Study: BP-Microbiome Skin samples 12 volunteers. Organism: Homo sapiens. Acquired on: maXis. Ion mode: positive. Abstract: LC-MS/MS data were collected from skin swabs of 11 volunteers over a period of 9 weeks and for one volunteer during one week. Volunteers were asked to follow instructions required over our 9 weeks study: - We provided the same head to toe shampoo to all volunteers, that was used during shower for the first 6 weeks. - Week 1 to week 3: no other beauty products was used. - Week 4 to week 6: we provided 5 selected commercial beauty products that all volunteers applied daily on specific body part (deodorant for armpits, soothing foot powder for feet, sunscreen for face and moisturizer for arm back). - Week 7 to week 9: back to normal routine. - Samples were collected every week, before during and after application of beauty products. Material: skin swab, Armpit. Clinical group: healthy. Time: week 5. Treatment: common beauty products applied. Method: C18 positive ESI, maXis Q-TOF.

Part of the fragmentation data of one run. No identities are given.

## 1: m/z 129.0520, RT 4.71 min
85.064 = 100
110.975 = 92

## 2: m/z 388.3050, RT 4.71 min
145.048 = 34
157.053 = 57
159.118 = 58
183.172 = 35
191.071 = 44
195.070 = 44
209.193 = 39
227.207 = 47
231.213 = 41
236.081 = 60
241.249 = 41
243.143 = 65
246.839 = 37
264.076 = 43
305.242 = 67
312.224 = 40
315.189 = 34
370.904 = 42
371.256 = 41
375.924 = 57
386.292 = 78
388.306 = 100

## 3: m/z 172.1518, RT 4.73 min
86.056 = 4
99.078 = 4
100.073 = 4
111.080 = 4
114.090 = 17
115.084 = 4
125.966 = 3
126.092 = 3
128.108 = 22
129.114 = 4
130.062 = 3
142.124 = 14
143.122 = 4
150.009 = 5
153.127 = 4
154.122 = 4
156.137 = 4
157.141 = 5
161.129 = 3
168.139 = 7
170.157 = 5
172.152 = 100

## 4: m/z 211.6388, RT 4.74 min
98.975 = 36
160.032 = 37
175.100 = 30
177.110 = 22
178.061 = 27
181.100 = 24
191.115 = 32
195.120 = 44
197.138 = 32
200.132 = 79
201.122 = 7
201.150 = 27
209.136 = 100

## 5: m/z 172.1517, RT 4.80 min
90.089 = 53
100.078 = 62
115.071 = 49
127.109 = 55
128.108 = 100
142.121 = 50
145.096 = 39
149.941 = 51
150.051 = 69
157.086 = 58
162.005 = 35
172.151 = 61

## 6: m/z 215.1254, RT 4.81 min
97.064 = 61
105.058 = 89
113.094 = 100
135.074 = 68
145.093 = 88
151.983 = 85
155.045 = 62
155.082 = 80
160.077 = 71
186.102 = 95
187.115 = 79
197.152 = 86

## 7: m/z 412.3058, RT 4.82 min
99.081 = 8
107.089 = 9
108.083 = 12
113.098 = 8
117.090 = 7
130.017 = 10
135.121 = 10
147.097 = 9
151.107 = 18
181.082 = 9
203.188 = 12
233.186 = 15
252.207 = 9
258.239 = 7
289.844 = 8
303.016 = 7
335.236 = 8
358.107 = 7
360.772 = 8
410.286 = 8
410.389 = 10
412.307 = 100

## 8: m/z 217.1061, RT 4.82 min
135.109 = 35
136.887 = 4
143.105 = 41
169.985 = 32
173.114 = 37
177.004 = 27
193.005 = 34
201.130 = 24
217.107 = 100

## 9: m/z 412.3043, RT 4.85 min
95.048 = 53
109.100 = 76
123.116 = 78
157.051 = 55
159.148 = 57
175.031 = 66
191.183 = 65
202.842 = 59
203.131 = 72
206.165 = 70
237.179 = 65
247.248 = 100
251.199 = 62
257.119 = 59
271.991 = 54
287.085 = 91
328.306 = 87
332.878 = 64
348.185 = 61
375.212 = 89
410.244 = 55
410.301 = 58

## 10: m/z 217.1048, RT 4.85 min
82.942 = 22
105.032 = 16
130.044 = 24
177.878 = 9
217.105 = 100

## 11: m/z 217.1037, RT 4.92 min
83.083 = 24
125.033 = 21
134.940 = 4
157.046 = 31
173.078 = 16
181.082 = 15
188.131 = 7
217.103 = 100

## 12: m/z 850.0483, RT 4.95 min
98.997 = 16
99.042 = 20
124.044 = 19
152.064 = 21
168.041 = 16
173.077 = 19
227.924 = 16
236.980 = 19
329.976 = 16
339.928 = 17
357.960 = 16
411.937 = 19
481.058 = 19
521.044 = 21
523.115 = 16
563.956 = 20
671.281 = 23
794.887 = 19
808.004 = 100
809.006 = 41
809.041 = 20
850.040 = 55

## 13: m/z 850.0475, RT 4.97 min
167.930 = 14
232.936 = 13
233.905 = 13
238.955 = 14
246.914 = 14
257.116 = 15
299.927 = 14
318.816 = 14
359.941 = 18
401.211 = 15
431.952 = 14
514.986 = 14
541.326 = 17
563.971 = 15
655.977 = 16
671.286 = 13
730.022 = 18
757.496 = 15
808.002 = 100
809.003 = 34
848.384 = 14
850.055 = 62

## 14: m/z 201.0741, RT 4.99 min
143.994 = 32
146.912 = 47
159.967 = 31
161.113 = 38
162.012 = 32
170.963 = 30
194.995 = 48
201.073 = 100

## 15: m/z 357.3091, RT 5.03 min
106.059 = 9
149.129 = 7
201.116 = 13
207.083 = 19
213.142 = 16
252.954 = 19
253.172 = 7
253.941 = 10
254.087 = 12
254.247 = 100
254.728 = 5
255.255 = 16
256.256 = 16
256.858 = 8
261.929 = 13
277.093 = 12
303.044 = 11
321.234 = 6
334.021 = 8
339.142 = 13
355.276 = 15
357.313 = 28

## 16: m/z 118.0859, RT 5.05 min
81.084 = 9
118.087 = 100

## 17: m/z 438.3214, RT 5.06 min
97.027 = 17
99.046 = 20
99.090 = 15
117.090 = 16
161.062 = 18
168.033 = 20
179.145 = 15
189.160 = 19
197.024 = 17
245.956 = 17
261.199 = 18
274.781 = 15
283.098 = 16
294.240 = 16
308.042 = 18
336.285 = 17
339.069 = 18
356.202 = 16
369.087 = 16
379.153 = 16
423.041 = 17
438.319 = 100

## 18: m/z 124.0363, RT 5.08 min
82.064 = 75
124.038 = 100

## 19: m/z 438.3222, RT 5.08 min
133.113 = 14
141.136 = 14
145.095 = 17
163.109 = 14
166.129 = 18
179.142 = 12
202.050 = 18
234.985 = 16
265.140 = 16
267.089 = 16
278.222 = 13
281.074 = 19
293.210 = 13
298.971 = 14
311.143 = 12
320.305 = 16
352.979 = 15
376.287 = 18
384.167 = 15
423.430 = 20
436.218 = 17
438.322 = 100

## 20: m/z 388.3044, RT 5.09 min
85.030 = 11
86.033 = 14
105.036 = 14
139.072 = 14
195.954 = 10
269.081 = 10
283.148 = 11
288.924 = 10
328.194 = 8
329.239 = 10
339.882 = 9
341.122 = 7
368.377 = 8
369.206 = 5
371.176 = 9
372.191 = 7
373.116 = 13
382.153 = 18
385.836 = 4
386.283 = 14
386.762 = 8
388.301 = 100

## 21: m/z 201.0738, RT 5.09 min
87.032 = 30
97.074 = 28
114.094 = 34
117.939 = 48
118.090 = 22
131.971 = 21
146.962 = 33
155.109 = 36
158.967 = 10
159.987 = 39
183.091 = 24
183.180 = 55
201.077 = 100

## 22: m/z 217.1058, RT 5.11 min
165.106 = 14
171.091 = 22
175.908 = 18
191.007 = 25
191.106 = 17
217.105 = 100

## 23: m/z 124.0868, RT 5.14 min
82.021 = 33
95.083 = 26
124.088 = 100

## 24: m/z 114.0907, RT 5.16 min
113.073 = 31
114.090 = 100

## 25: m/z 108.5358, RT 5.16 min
87.004 = 23
97.517 = 31
98.512 = 100

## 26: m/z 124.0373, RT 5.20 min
91.021 = 100
97.025 = 65
100.034 = 85
102.024 = 82

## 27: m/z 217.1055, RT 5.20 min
126.131 = 2
133.970 = 12
147.172 = 14
159.083 = 15
161.130 = 15
162.136 = 6
165.068 = 14
167.099 = 16
176.014 = 14
217.105 = 100

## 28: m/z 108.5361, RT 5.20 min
97.517 = 65
98.511 = 100

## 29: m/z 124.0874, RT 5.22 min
106.845 = 33
124.086 = 100

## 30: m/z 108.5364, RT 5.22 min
97.025 = 29
97.515 = 50
98.510 = 100

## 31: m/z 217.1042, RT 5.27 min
89.009 = 8
110.103 = 20
125.151 = 4
159.068 = 35
181.122 = 20
183.104 = 25
193.002 = 26
217.106 = 100

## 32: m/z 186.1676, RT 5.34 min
98.961 = 11
115.098 = 8
126.089 = 18
128.107 = 33
130.055 = 13
136.100 = 21
142.122 = 54
143.126 = 18
151.981 = 15
156.140 = 21
157.138 = 19
163.943 = 32
170.151 = 22
180.019 = 19
180.115 = 19
186.168 = 100

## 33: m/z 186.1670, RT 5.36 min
101.966 = 27
104.072 = 6
109.063 = 27
114.094 = 37
115.132 = 16
116.970 = 23
123.078 = 22
128.107 = 48
140.141 = 9
142.124 = 59
143.991 = 32
150.070 = 15
156.138 = 28
163.112 = 21
163.158 = 7
163.903 = 23
186.166 = 100

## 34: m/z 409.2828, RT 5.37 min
152.147 = 9
192.188 = 12
200.947 = 9
205.196 = 19
213.162 = 12
215.126 = 9
228.125 = 9
238.150 = 13
287.028 = 12
288.019 = 11
299.143 = 13
311.125 = 16
320.761 = 12
325.138 = 11
340.300 = 16
343.243 = 12
351.278 = 13
373.200 = 10
376.252 = 11
394.301 = 9
407.226 = 14
409.286 = 100

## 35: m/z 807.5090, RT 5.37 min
218.998 = 7
227.996 = 8
268.264 = 16
269.270 = 16
290.253 = 15
306.198 = 10
326.971 = 7
335.302 = 27
345.002 = 10
349.310 = 9
358.178 = 13
393.307 = 100
394.317 = 32
395.316 = 9
398.191 = 8
410.295 = 10
478.285 = 9
637.326 = 9
671.409 = 12
722.083 = 7
747.396 = 10
805.469 = 10

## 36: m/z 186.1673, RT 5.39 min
81.068 = 9
95.083 = 8
97.969 = 10
98.071 = 12
100.074 = 7
114.090 = 7
115.964 = 16
127.120 = 13
128.108 = 45
140.115 = 12
140.144 = 12
142.123 = 31
144.072 = 7
152.074 = 11
153.088 = 11
156.140 = 24
160.105 = 10
168.136 = 7
170.156 = 7
182.148 = 10
184.168 = 12
186.166 = 100

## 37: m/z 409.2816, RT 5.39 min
83.061 = 13
93.072 = 14
101.063 = 12
103.073 = 11
140.066 = 13
149.129 = 11
191.178 = 10
197.122 = 15
227.103 = 10
250.192 = 10
257.221 = 9
268.266 = 15
279.183 = 14
306.222 = 9
307.155 = 10
319.193 = 14
347.151 = 11
353.248 = 14
388.202 = 12
392.999 = 10
407.278 = 13
409.282 = 100

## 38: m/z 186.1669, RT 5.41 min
100.074 = 56
114.957 = 39
125.986 = 31
128.107 = 37
133.108 = 30
140.104 = 22
142.119 = 64
143.032 = 42
143.993 = 47
146.084 = 35
153.093 = 37
162.004 = 37
163.113 = 42
163.938 = 51
169.125 = 52
186.164 = 100

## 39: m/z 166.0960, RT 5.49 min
84.957 = 100
103.039 = 73
118.887 = 49
120.076 = 98
124.090 = 28
124.112 = 38
125.069 = 42
125.095 = 60
125.993 = 38
144.997 = 47
149.061 = 42
166.097 = 50

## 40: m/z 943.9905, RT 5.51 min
133.085 = 41
256.119 = 26
269.136 = 38
307.319 = 39
335.167 = 38
337.107 = 29
341.103 = 39
366.286 = 29
367.298 = 29
422.960 = 34
445.899 = 34
486.888 = 25
529.166 = 32
529.738 = 29
613.352 = 26
627.293 = 41
633.247 = 44
634.244 = 30
635.080 = 27
698.912 = 26
807.999 = 26
943.995 = 100

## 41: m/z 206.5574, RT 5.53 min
105.034 = 89
119.071 = 40
146.072 = 48
148.087 = 39
160.994 = 60
165.116 = 100
179.001 = 53
181.157 = 29
195.053 = 51
196.977 = 29
204.056 = 25

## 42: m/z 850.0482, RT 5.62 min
101.057 = 22
150.046 = 27
164.938 = 30
169.948 = 25
175.137 = 21
177.113 = 23
248.920 = 45
254.874 = 26
268.022 = 28
301.955 = 24
328.973 = 25
358.999 = 25
409.162 = 28
440.897 = 26
490.240 = 22
491.125 = 26
506.294 = 22
676.063 = 22
807.999 = 100
808.057 = 22
809.006 = 30
850.048 = 77

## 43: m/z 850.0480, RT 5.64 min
138.090 = 24
162.993 = 23
170.846 = 28
204.053 = 24
230.923 = 34
319.935 = 25
325.155 = 35
338.919 = 33
339.951 = 38
366.023 = 24
391.932 = 23
411.929 = 28
456.213 = 32
471.949 = 22
500.064 = 24
505.257 = 23
523.961 = 24
555.126 = 24
562.744 = 23
807.998 = 100
808.998 = 64
850.041 = 46

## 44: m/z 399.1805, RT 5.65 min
76.076 = 56
80.948 = 94
151.095 = 76
202.975 = 93
222.863 = 86
241.187 = 100
248.037 = 67
253.144 = 91
254.249 = 87
286.153 = 69
294.966 = 83
305.273 = 84
320.206 = 67
320.284 = 50
343.132 = 93
358.144 = 59
359.247 = 56
362.230 = 87
367.211 = 56
373.216 = 73
381.239 = 90
397.354 = 63

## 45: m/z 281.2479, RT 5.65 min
83.083 = 79
109.100 = 62
127.111 = 61
137.129 = 57
147.119 = 99
149.022 = 45
157.121 = 44
175.144 = 100
179.078 = 78
207.208 = 53
217.172 = 8
234.136 = 38
238.147 = 86
260.114 = 62
263.072 = 49
263.234 = 57
264.267 = 43

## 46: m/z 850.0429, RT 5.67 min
133.090 = 23
168.038 = 20
175.985 = 17
245.993 = 15
283.312 = 19
299.932 = 15
361.107 = 15
379.250 = 15
407.101 = 16
407.174 = 23
521.216 = 17
541.418 = 17
543.959 = 23
549.827 = 20
619.972 = 16
653.878 = 15
675.981 = 38
757.571 = 17
759.477 = 19
807.998 = 91
810.012 = 15
850.037 = 100

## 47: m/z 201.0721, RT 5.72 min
141.931 = 24
143.982 = 34
159.979 = 33
180.040 = 16
201.071 = 100

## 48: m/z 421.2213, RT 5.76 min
167.084 = 12
168.121 = 8
186.970 = 13
188.827 = 10
216.964 = 12
245.087 = 14
247.076 = 13
279.085 = 11
295.195 = 11
295.219 = 12
317.182 = 8
318.171 = 9
320.291 = 29
321.188 = 15
339.255 = 9
341.265 = 100
342.268 = 30
343.265 = 11
369.271 = 8
378.886 = 10
381.212 = 9
421.222 = 13

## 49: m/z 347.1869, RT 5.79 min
102.090 = 45
133.085 = 11
166.922 = 22
168.036 = 32
175.147 = 25
230.147 = 24
247.070 = 35
263.024 = 26
266.180 = 4
267.231 = 100
269.224 = 14
280.898 = 25
285.279 = 25
287.048 = 28
287.196 = 36
305.040 = 18
306.935 = 7
307.200 = 29
320.188 = 20
329.247 = 35

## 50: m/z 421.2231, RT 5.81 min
78.977 = 8
101.111 = 9
115.107 = 7
117.088 = 9
149.129 = 9
231.192 = 6
271.168 = 8
291.243 = 7
299.177 = 7
317.182 = 8
320.298 = 14
321.295 = 5
327.248 = 7
337.139 = 8
341.266 = 100
341.327 = 6
342.270 = 18
343.147 = 6
343.282 = 7
360.137 = 6
385.204 = 8
421.226 = 9

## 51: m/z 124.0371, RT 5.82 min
95.048 = 100
115.004 = 84
124.039 = 90

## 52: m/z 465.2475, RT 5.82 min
119.073 = 8
180.045 = 8
186.881 = 9
197.119 = 11
203.134 = 9
209.196 = 10
224.093 = 10
269.283 = 9
337.040 = 8
341.261 = 13
344.991 = 10
364.147 = 9
365.328 = 9
385.036 = 9
385.291 = 100
386.294 = 34
387.298 = 17
395.267 = 8
437.186 = 8
451.373 = 9
460.208 = 9
463.271 = 10

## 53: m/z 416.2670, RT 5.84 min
90.055 = 27
101.023 = 40
113.138 = 38
128.149 = 50
133.065 = 44
141.089 = 42
151.096 = 60
212.044 = 29
231.056 = 29
279.028 = 31
281.021 = 27
302.020 = 27
302.971 = 43
303.234 = 29
313.212 = 38
319.281 = 100
320.276 = 39
321.295 = 27
351.956 = 29
379.296 = 46
414.191 = 44
416.265 = 39

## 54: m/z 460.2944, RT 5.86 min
93.896 = 22
97.097 = 16
125.135 = 15
127.109 = 17
137.131 = 23
151.095 = 14
177.107 = 20
195.117 = 15
196.126 = 14
244.135 = 19
300.885 = 14
332.954 = 15
351.189 = 14
363.155 = 25
363.310 = 100
364.315 = 47
380.340 = 19
388.394 = 15
398.012 = 15
423.311 = 17
441.298 = 14
447.033 = 20

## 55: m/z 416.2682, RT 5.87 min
89.056 = 27
99.114 = 24
111.078 = 26
133.060 = 25
133.085 = 23
151.095 = 29
179.108 = 21
219.033 = 24
227.165 = 32
231.044 = 28
235.001 = 29
245.049 = 26
275.259 = 22
287.217 = 25
319.285 = 100
320.288 = 44
336.303 = 21
336.336 = 28
355.261 = 34
357.141 = 34
399.234 = 26
401.239 = 23

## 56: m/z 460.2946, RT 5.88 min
90.053 = 24
133.084 = 60
140.073 = 19
158.017 = 27
194.967 = 19
195.124 = 63
241.110 = 21
317.030 = 22
351.178 = 20
357.144 = 21
363.312 = 100
364.319 = 40
365.310 = 24
370.368 = 22
376.029 = 19
380.334 = 69
394.175 = 18
400.232 = 22
414.794 = 26
417.759 = 26
444.218 = 19
444.285 = 18

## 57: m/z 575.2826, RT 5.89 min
83.087 = 10
87.045 = 8
133.083 = 8
166.088 = 9
177.109 = 7
194.097 = 8
221.138 = 9
227.228 = 10
240.151 = 7
243.158 = 8
264.121 = 12
337.128 = 8
337.206 = 8
455.233 = 7
461.173 = 8
483.136 = 7
493.384 = 7
555.430 = 7
572.272 = 9
573.273 = 10
573.434 = 8
575.287 = 100

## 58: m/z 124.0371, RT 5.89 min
107.071 = 53
124.037 = 100

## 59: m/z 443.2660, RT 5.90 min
89.061 = 38
106.853 = 27
118.088 = 41
133.084 = 65
161.128 = 33
178.117 = 28
195.062 = 33
195.132 = 40
207.896 = 33
229.048 = 28
239.231 = 27
257.178 = 31
283.195 = 32
312.185 = 29
342.264 = 30
358.950 = 36
363.312 = 100
363.365 = 33
381.163 = 30
399.169 = 31
403.180 = 29
441.229 = 37

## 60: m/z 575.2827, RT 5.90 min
139.077 = 7
177.115 = 8
189.092 = 8
192.140 = 8
199.167 = 6
221.140 = 10
227.204 = 8
228.212 = 7
311.196 = 10
337.106 = 7
355.208 = 8
409.234 = 7
437.165 = 7
458.530 = 7
471.329 = 7
480.378 = 9
495.380 = 16
496.330 = 7
496.391 = 7
545.357 = 9
560.793 = 7
575.284 = 100

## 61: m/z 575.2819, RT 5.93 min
89.061 = 12
95.026 = 4
115.109 = 5
132.096 = 5
133.086 = 5
245.140 = 5
245.974 = 5
276.160 = 5
283.128 = 5
327.206 = 10
347.121 = 5
365.753 = 6
404.215 = 5
407.093 = 5
414.211 = 4
455.335 = 9
466.816 = 5
495.388 = 9
518.243 = 5
531.340 = 5
537.346 = 5
575.283 = 100

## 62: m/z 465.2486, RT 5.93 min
95.084 = 11
121.046 = 10
198.125 = 9
205.056 = 9
229.084 = 10
239.145 = 10
264.270 = 9
275.187 = 12
283.188 = 9
301.143 = 9
317.277 = 11
343.199 = 9
361.200 = 10
381.203 = 13
385.290 = 100
386.290 = 31
387.341 = 10
395.260 = 10
425.145 = 9
428.225 = 10
444.159 = 9
458.181 = 10

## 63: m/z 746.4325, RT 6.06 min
127.042 = 7
156.108 = 6
175.097 = 6
221.140 = 6
347.177 = 7
347.229 = 5
413.211 = 5
458.250 = 6
461.276 = 6
527.238 = 6
626.225 = 5
626.419 = 6
645.488 = 8
649.448 = 100
649.543 = 6
650.448 = 42
651.454 = 13
653.660 = 7
665.469 = 7
675.325 = 5
729.411 = 5
743.961 = 7
